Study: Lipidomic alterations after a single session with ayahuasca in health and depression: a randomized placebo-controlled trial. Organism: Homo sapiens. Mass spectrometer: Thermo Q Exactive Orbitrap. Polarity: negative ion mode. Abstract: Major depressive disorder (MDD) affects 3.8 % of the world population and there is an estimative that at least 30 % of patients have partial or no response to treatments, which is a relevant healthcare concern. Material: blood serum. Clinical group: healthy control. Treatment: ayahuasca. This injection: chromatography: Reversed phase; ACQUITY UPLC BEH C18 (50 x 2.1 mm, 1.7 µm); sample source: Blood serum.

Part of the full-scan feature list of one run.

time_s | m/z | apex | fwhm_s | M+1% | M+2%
525 | 647.511 | 2.2e5 | 42 | - | -
525 | 801.262 | 1.9e5 | 5 | - | -
525 | 255.949 | 1.7e5 | 7 | - | -
525 | 301.166 | 1.6e5 | 17 | - | -
525 | 629.339 | 1.5e5 | 4 | - | -
525 | 112.002 | 1.4e5 | 6 | - | -
525 | 387.271 | 1.4e5 | 9 | - | -
526 | 586.334 | 2.6e5 | 38 | - | -
526 | 525.310 | 2.5e5 | 55 | - | -
526 | 463.328 | 2.4e5 | 19 | - | -
526 | 495.318 | 2.1e5 | 26 | - | -
526 | 637.305 | 2.0e5 | 7 | - | -
526 | 628.344 | 1.9e5 | 8 | - | -
526 | 588.307 | 1.7e5 | 6 | - | -
526 | 354.014 | 1.6e5 | 5 | - | -
526 | 180.067 | 1.6e5 | 9 | - | -
526 | 545.228 | 1.5e5 | 9 | - | -
526 | 229.144 | 1.4e5 | 14 | - | -
526 | 643.356 | 1.4e5 | 16 | - | -
526 | 465.048 | 3.7e5 | 9 | - | -
526 | 465.253 | 3.6e5 | 5 | - | -
526 | 397.352 | 3.1e5 | 6 | - | -
526 | 297.280 | 2.9e5 | 52 | - | -
526 | 257.139 | 2.3e5 | 9 | - | -
526 | 484.313 | 2.3e5 | 9 | - | -
526 | 793.568 | 2.2e5 | 48 | - | -
526 | 224.023 | 2.0e5 | 10 | - | -
526 | 377.003 | 2.0e5 | 20 | - | -
526 | 200.174 | 1.7e5 | 7 | - | -
526 | 434.861 | 1.6e5 | 32 | - | -
526 | 509.334 | 1.5e5 | 18 | - | -
526 | 345.228 | 1.3e5 | 6 | - | -
526 | 603.307 | 1.2e5 | 8 | - | -
526 | 229.108 | 1.2e5 | 9 | - | -
527 | 604.253 | 3.8e5 | 14 | - | -
527 | 141.023 | 3.3e5 | 192 | - | -
527 | 242.176 | 2.9e5 | 50 | - | -
527 | 466.265 | 2.3e5 | 13 | - | -
527 | 913.557 | 2.3e5 | 13 | - | -
527 | 415.233 | 1.9e5 | 9 | - | -
527 | 532.287 | 1.6e5 | 9 | - | -
527 | 364.986 | 1.5e5 | 19 | - | -
527 | 162.020 | 1.1e5 | 7 | - | -
528 | 202.029 | 3.3e5 | 12 | - | -
528 | 717.462 | 2.1e5 | 23 | - | -
528 | 509.316 | 1.7e5 | 12 | - | -
528 | 847.627 | 1.6e5 | 6 | - | -
528 | 157.051 | 1.6e5 | 6 | - | -
528 | 840.577 | 1.5e5 | 4 | - | -
528 | 285.134 | 1.4e5 | 7 | - | -
529 | 853.535 | 1.7e5 | 8 | - | -
529 | 137.027 | 4.8e5 | 7 | - | -
529 | 187.098 | 2.3e5 | 15 | - | -
529 | 548.298 | 2.0e5 | 4 | - | -
529 | 418.914 | 1.9e5 | 11 | - | -
529 | 140.972 | 1.7e5 | 59 | - | -
529 | 839.575 | 1.7e5 | 7 | - | -
529 | 633.494 | 1.5e5 | 8 | - | -
529 | 117.056 | 1.2e5 | 9 | - | -
530 | 359.208 | 1.7e5 | 6 | - | -
530 | 522.238 | 1.6e5 | 20 | - | -
530 | 691.339 | 1.5e5 | 10 | - | -
530 | 301.011 | 1.2e5 | 4 | - | -
531 | 217.014 | 3.4e5 | 9 | - | -
531 | 291.008 | 2.1e5 | 17 | - | -
531 | 677.291 | 1.8e5 | 4 | - | -
531 | 241.181 | 1.5e5 | 16 | - | -
531 | 378.059 | 1.4e5 | 9 | - | -
531 | 178.963 | 9.5e4 | 4 | - | -
531 | 216.992 | 3.9e5 | 17 | - | -
531 | 141.011 | 3.0e5 | 11 | - | -
531 | 425.365 | 2.1e5 | 14 | - | -
531 | 621.262 | 2.0e5 | 27 | - | -
531 | 173.118 | 1.3e5 | 12 | - | -
531 | 187.134 | 1.2e5 | 7 | - | -
532 | 391.316 | 3.2e5 | 25 | - | -
532 | 387.203 | 2.0e5 | 17 | - | -
532 | 478.986 | 1.7e5 | 6 | - | -
532 | 192.139 | 1.4e5 | 19 | - | -
533 | 465.033 | 3.2e5 | 6 | - | -
533 | 603.307 | 2.3e5 | 6 | - | -
533 | 466.576 | 1.9e5 | 24 | - | -
533 | 394.981 | 1.5e5 | 8 | - | -
533 | 201.077 | 1.3e5 | 4 | - | -
533 | 294.179 | 1.2e5 | 7 | - | -
533 | 393.171 | 1.1e5 | 12 | - | -
534 | 519.349 | 2.4e5 | 34 | - | -
534 | 379.252 | 2.4e5 | 14 | - | -
534 | 176.981 | 1.9e5 | 28 | - | -
534 | 564.278 | 1.4e5 | 11 | - | -
534 | 173.045 | 1.2e5 | 12 | - | -
534 | 325.311 | 3.5e5 | 32 | - | -
534 | 548.314 | 2.4e5 | 7 | - | -
534 | 693.302 | 2.4e5 | 49 | - | -
534 | 698.329 | 2.0e5 | 13 | - | -
534 | 209.969 | 1.8e5 | 14 | - | -
534 | 356.965 | 1.6e5 | 10 | - | -
534 | 451.357 | 1.5e5 | 4 | - | -
534 | 229.108 | 1.5e5 | 9 | - | -
534 | 681.302 | 1.5e5 | 11 | - | -
